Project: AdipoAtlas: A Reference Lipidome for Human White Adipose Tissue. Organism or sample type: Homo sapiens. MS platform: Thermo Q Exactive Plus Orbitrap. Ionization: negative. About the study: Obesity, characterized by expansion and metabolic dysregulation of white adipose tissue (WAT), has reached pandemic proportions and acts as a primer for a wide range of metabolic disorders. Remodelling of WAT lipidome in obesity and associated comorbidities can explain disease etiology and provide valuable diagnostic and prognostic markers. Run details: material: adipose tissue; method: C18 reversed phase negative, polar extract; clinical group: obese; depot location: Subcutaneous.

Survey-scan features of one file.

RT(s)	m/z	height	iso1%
1653	134.866	1.0e6	-
1653	100.904	9.0e5	-
1653	700.805	4.9e5	16
1653	418.894	3.6e5	16
1653	508.816	3.3e5	-
1653	706.761	1.7e5	-
1653	187.839	1.3e5	-
1653	144.894	1.2e5	-
1653	836.719	9.6e4	-
1653	362.880	6.3e4	-
1653	582.760	5.9e4	-
1653	831.766	5.0e4	-
1653	348.940	4.6e4	-
1653	1028.707	4.6e4	-
1653	592.777	4.3e4	-
1653	212.882	4.2e4	-
1653	784.766	4.0e4	-
1653	560.817	3.7e4	-
1654	189.008	4.5e5	-
1654	144.895	2.0e5	-
1654	174.952	1.5e5	-
1654	548.852	1.2e5	-
1654	898.750	1.0e5	-
1654	376.894	8.9e4	-
1654	574.840	8.7e4	-
1654	636.810	8.5e4	-
1654	174.950	7.0e4	-
1654	418.858	5.7e4	-
1654	514.772	5.6e4	-
1654	424.851	5.0e4	-
1654	492.830	4.9e4	-
1654	731.789	4.9e4	-
1654	704.798	4.7e4	-
1654	712.717	4.4e4	-
1654	193.913	4.4e4	-
1654	140.898	4.2e4	-
1654	746.762	4.2e4	-
1654	152.925	5.1e5	-
1654	638.774	2.3e5	-
1654	294.885	1.9e5	-
1654	616.840	1.5e5	26
1654	518.833	1.1e5	-
1654	960.720	9.5e4	-
1654	904.706	7.4e4	-
1654	334.893	6.4e4	-
1654	296.882	5.9e4	-
1654	697.796	5.4e4	-
1654	746.797	5.0e4	-
1654	146.923	3.9e4	-
1655	632.817	8.2e5	11
1655	102.902	5.6e5	-
1655	242.793	5.0e5	-
1655	830.763	2.0e5	-
1655	321.904	1.4e5	-
1655	548.816	1.1e5	-
1655	221.025	8.4e4	-
1655	312.903	7.5e4	-
1655	716.779	6.1e4	-
1655	396.863	5.7e4	-
1655	700.774	4.7e4	-
1655	1034.664	4.5e4	-
1655	218.982	4.4e4	-
1655	520.832	4.2e4	-
1655	570.817	4.0e4	-
1655	384.814	3.9e4	-
1655	825.749	3.8e4	-
1655	240.795	4.7e5	-
1655	142.897	4.5e5	-
1655	296.701	2.5e5	-
1655	202.798	2.3e5	-
1655	298.699	2.3e5	-
1655	570.786	2.1e5	-
1655	342.689	2.0e5	-
1655	294.704	1.4e5	-
1655	506.852	1.1e5	-
1655	189.838	9.7e4	-
1655	700.744	8.4e4	-
1655	246.788	7.3e4	-
1655	526.826	7.0e4	-
1655	420.892	5.9e4	-
1655	648.791	5.4e4	-
1655	324.882	4.2e4	-
1655	390.874	3.9e4	-
1655	796.768	3.9e4	-
1656	564.830	7.6e5	11
1656	308.907	3.2e5	10
1656	340.691	2.0e5	-
1656	892.733	1.3e5	-
1656	300.697	1.2e5	-
1656	338.693	1.2e5	-
1656	768.732	1.1e5	-
1656	210.884	1.0e5	-
1656	1022.690	6.8e4	-
1656	323.885	6.7e4	-
1656	966.676	6.4e4	-
1656	388.875	5.5e4	-
1656	424.843	5.5e4	-
1656	616.743	5.1e4	-
1656	594.813	5.0e4	-
1656	192.929	4.9e4	-
1656	663.802	4.8e4	-
1656	680.772	4.6e4	-
1656	1096.633	4.5e4	-
1656	150.954	3.8e4	-
1656	178.949	5.8e5	4
1656	244.790	3.1e5	-
1656	610.787	2.8e5	12
1656	694.788	2.2e5	24
1656	824.746	1.1e5	-
1656	320.886	9.5e4	-
1656	322.887	9.3e4	-
1656	344.687	9.1e4	-
1656	742.743	5.9e4	-
1656	808.732	5.6e4	-
1656	123.902	5.1e4	-
1656	530.821	5.0e4	-
1656	452.845	4.5e4	-
1656	644.730	4.5e4	-
1656	446.785	4.4e4	-
1656	550.814	4.3e4	-
1656	629.809	4.0e4	-
1656	678.810	3.7e4	-
1657	206.834	1.2e6	-
1657	226.918	2.7e5	-
1657	762.775	2.5e5	21
1657	480.829	1.8e5	-
1657	740.745	1.6e5	-
1657	568.823	6.9e4	-
1657	182.946	6.8e4	-
1657	802.715	4.6e4	-
1657	314.900	4.5e4	-
1657	241.858	4.3e4	-
1657	554.809	3.9e4	-
1657	601.802	3.8e4	-
1657	542.799	3.5e5	13
1657	440.828	3.0e5	-
1657	180.912	2.0e5	-
1657	438.865	1.7e5	-
1657	898.689	8.1e4	-
1657	368.851	6.1e4	-
1657	548.756	5.9e4	-
1657	830.702	5.7e4	-
1657	598.823	4.7e4	-
1658	172.873	1.2e6	-
1658	128.883	1.1e6	-
1658	310.870	4.2e5	-
1658	197.868	1.7e5	-
1658	130.966	1.4e5	-
1658	672.757	1.4e5	17
1658	612.784	1.2e5	-
1658	678.774	9.6e4	-
1658	118.966	8.3e4	-
1658	482.827	6.6e4	-
1658	177.952	5.2e4	-
1658	204.796	5.1e4	-
1658	870.701	4.8e4	-
1658	243.856	4.5e4	-
1658	284.891	4.2e4	-
1658	1028.647	4.0e4	-
1658	199.866	1.3e5	-
1658	658.780	4.0e4	-
1659	155.877	2.4e5	-
1659	526.826	8.9e4	-
1659	656.784	6.4e4	-
1659	785.742	4.4e4	76
1659	166.839	5.5e5	-
1659	412.841	5.3e5	7
1659	102.902	4.5e5	-
1659	210.829	3.8e5	-
1659	153.878	2.3e5	-
1659	587.797	1.1e5	51
1659	126.867	7.2e4	-
1659	717.754	4.8e4	-
1659	161.013	4.3e4	-
1660	208.832	1.1e6	-
1660	328.881	5.1e5	-
1660	252.822	3.1e5	-
1660	458.838	1.7e5	-
1660	462.834	7.1e4	-
1660	528.822	5.8e4	-
1660	486.785	5.1e4	-
1661	156.930	2.6e5	-
1661	457.839	1.4e5	-
1661	212.827	1.2e5	-
1661	254.819	1.2e5	-
1661	418.798	8.9e4	-
1661	318.852	4.4e4	-
1661	376.835	4.2e4	-
1661	238.893	3.2e5	-
1661	198.923	3.0e5	-
1661	250.824	3.0e5	-
1661	168.838	1.8e5	-
1661	593.814	1.1e5	-
1661	440.803	7.0e4	-
1661	657.782	6.4e4	-
1661	420.796	5.4e4	-
1661	320.849	4.3e4	-
1662	154.933	4.4e5	-
1662	330.877	3.0e5	18
1662	166.841	2.5e5	-
